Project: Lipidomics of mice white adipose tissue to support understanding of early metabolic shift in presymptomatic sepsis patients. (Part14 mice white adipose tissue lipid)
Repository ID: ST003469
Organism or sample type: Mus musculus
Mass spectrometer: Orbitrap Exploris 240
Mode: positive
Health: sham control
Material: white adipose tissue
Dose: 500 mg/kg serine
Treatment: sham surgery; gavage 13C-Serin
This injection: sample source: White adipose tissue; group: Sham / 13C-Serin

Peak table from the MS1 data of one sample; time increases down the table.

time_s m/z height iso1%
798 776.244 8.9e5 -
798 774.567 8.4e5 -
798 839.742 8.0e5 -
798 844.646 7.9e5 -
798 805.094 7.7e5 -
798 740.437 7.2e5 -
799 503.446 4.4e6 34
799 579.498 2.4e6 41
799 790.584 1.5e6 -
799 337.238 1.1e6 -
799 819.976 7.3e5 -
799 694.598 3.6e6 45
799 1205.987 1.9e6 79
799 618.546 1.7e6 -
799 675.496 1.6e6 -
799 570.509 1.3e6 -
799 1179.971 1.3e6 -
799 828.694 1.2e6 -
799 696.526 1.1e6 -
799 389.397 9.1e5 -
799 221.190 8.3e5 -
799 427.284 7.7e5 -
799 759.564 7.4e5 -
800 605.514 4.4e6 49
800 764.676 3.6e6 52
800 713.567 2.4e6 -
800 806.598 1.4e6 67
800 299.222 1.3e6 -
800 689.512 1.2e6 -
800 429.300 1.1e6 -
800 811.603 1.0e6 -
800 777.574 8.7e5 -
800 892.667 8.5e5 -
800 795.254 8.4e5 -
800 691.471 7.8e5 -
800 692.619 7.5e5 -
800 461.435 7.0e5 -
800 657.506 3.9e6 50
800 686.571 3.1e6 40
800 680.580 2.8e6 52
800 673.479 1.5e6 49
800 605.584 1.5e6 34
800 864.646 1.1e6 75
800 738.658 8.5e5 -
800 676.552 7.7e5 -
801 365.269 2.7e6 23
801 1232.002 1.9e6 86
801 696.614 1.9e6 51
801 848.617 1.7e6 29
801 700.588 1.3e6 -
801 852.649 1.3e6 -
801 817.604 8.0e5 -
802 565.567 3.7e6 41
802 568.566 2.7e6 44
802 679.471 2.7e6 -
802 638.656 2.4e6 48
802 649.559 1.7e6 -
802 908.239 1.4e6 92
802 764.573 1.2e6 52
802 668.553 7.8e5 -
802 848.506 7.5e5 -
802 752.675 6.9e5 -
802 691.570 5.6e6 -
802 663.496 4.6e6 42
802 737.511 3.6e6 51
802 851.663 1.3e6 -
802 547.509 1.0e6 -
802 798.596 1.0e6 -
802 858.716 8.6e5 -
802 1250.283 7.8e5 83
802 1072.234 7.8e5 -
803 744.614 6.4e6 52
803 1044.204 4.7e6 100
803 512.504 3.6e6 29
803 1100.267 2.8e6 98
803 711.495 1.2e6 -
803 824.613 1.1e6 -
803 799.601 9.3e5 -
803 527.523 9.1e5 -
803 704.617 8.9e5 -
803 843.624 8.5e5 -
803 368.425 6.8e5 -
804 489.428 6.3e6 39
804 682.635 3.2e6 47
804 540.535 3.1e6 35
804 803.667 2.0e6 62
804 1190.315 1.3e6 107
804 743.558 1.2e6 -
804 505.403 1.0e6 -
804 381.315 1.0e6 -
804 758.223 8.3e5 -
804 727.584 5.5e6 -
804 629.455 3.7e6 36
804 804.592 1.3e6 52
804 212.237 1.2e6 -
804 669.508 1.2e6 -
804 591.499 1.1e6 -
804 802.576 7.8e5 -
804 870.623 6.9e5 -
805 723.496 4.8e6 46
805 698.571 2.9e6 -
805 924.269 1.4e6 -
805 925.271 1.4e6 -
805 1195.221 1.1e6 -
805 744.207 9.7e5 74
805 768.671 7.5e5 -
805 1073.234 7.3e5 -
806 580.530 1.6e6 40
806 311.237 1.5e6 -
806 665.493 1.4e6 54
806 563.503 1.2e6 -
806 697.560 1.1e6 -
806 927.270 7.0e5 -
806 675.496 4.9e6 48
806 866.664 3.7e6 51
806 691.470 2.4e6 38
806 427.284 1.9e6 -
806 620.561 1.9e6 41
806 603.535 1.7e6 46
806 712.587 1.4e6 -
806 477.467 9.2e5 -
806 715.584 9.0e5 -
806 853.649 8.8e5 -
806 537.488 7.4e5 -
806 739.586 7.1e5 -
806 479.483 6.9e5 -
807 754.599 2.9e6 46
807 735.632 2.4e6 -
807 526.519 2.4e6 -
807 509.493 2.0e6 39
807 686.607 1.6e6 40
807 790.692 9.8e5 59
807 845.711 8.0e5 -
807 741.600 7.5e5 -
807 759.558 6.9e5 -
808 638.608 5.7e6 38
808 664.624 4.8e6 41
808 774.634 4.0e6 49
808 563.465 4.0e6 37
808 541.483 2.2e6 39
808 341.305 1.9e6 26
808 582.582 1.6e6 -
808 684.525 1.5e6 -
808 660.591 1.4e6 39
808 586.541 1.3e6 -
808 699.496 1.3e6 49
808 562.520 1.0e6 -
808 579.439 9.2e5 -
808 558.509 6.4e6 40
808 587.465 3.9e6 37
808 481.462 2.7e6 43
808 657.507 2.3e6 -
808 614.572 1.5e6 48
808 365.269 1.5e6 -
808 603.439 1.4e6 -
808 568.530 1.0e6 -
808 600.556 9.0e5 -
808 673.480 8.7e5 -
808 668.581 7.2e5 -
808 545.492 7.1e5 -
809 582.510 6.3e6 45
809 655.470 5.4e6 51
809 708.614 3.9e6 49
809 325.237 2.8e6 -
809 786.308 2.0e6 -
809 1012.268 1.2e6 92
809 495.477 1.2e6 35
809 1043.775 1.0e6 -
809 763.585 9.7e5 -
809 1027.283 9.0e5 77
809 1026.282 8.3e5 -
809 1194.313 7.5e5 -
809 653.512 6.8e5 -
810 676.588 6.5e6 45
810 988.235 4.7e6 -
810 648.556 3.9e6 -
810 652.623 2.8e6 51
810 617.514 2.7e6 35
810 807.680 2.5e6 43
810 313.274 2.3e6 -
810 696.556 2.2e6 -
810 787.309 2.2e6 47
810 968.211 1.2e6 75
810 967.213 1.0e6 -
810 624.592 8.5e5 -
810 820.665 7.0e5 -
810 379.284 4.7e6 26
810 596.598 2.1e6 52
810 203.179 2.0e6 -
810 782.605 2.0e6 -
810 238.253 1.9e6 -
810 734.588 1.8e6 64
810 1326.044 1.6e6 76
810 800.651 9.7e5 -
810 796.671 9.6e5 -
810 777.525 7.3e5 -
811 523.509 5.7e6 34
811 745.610 4.8e6 -
811 401.269 3.3e6 25
811 540.535 3.2e6 39
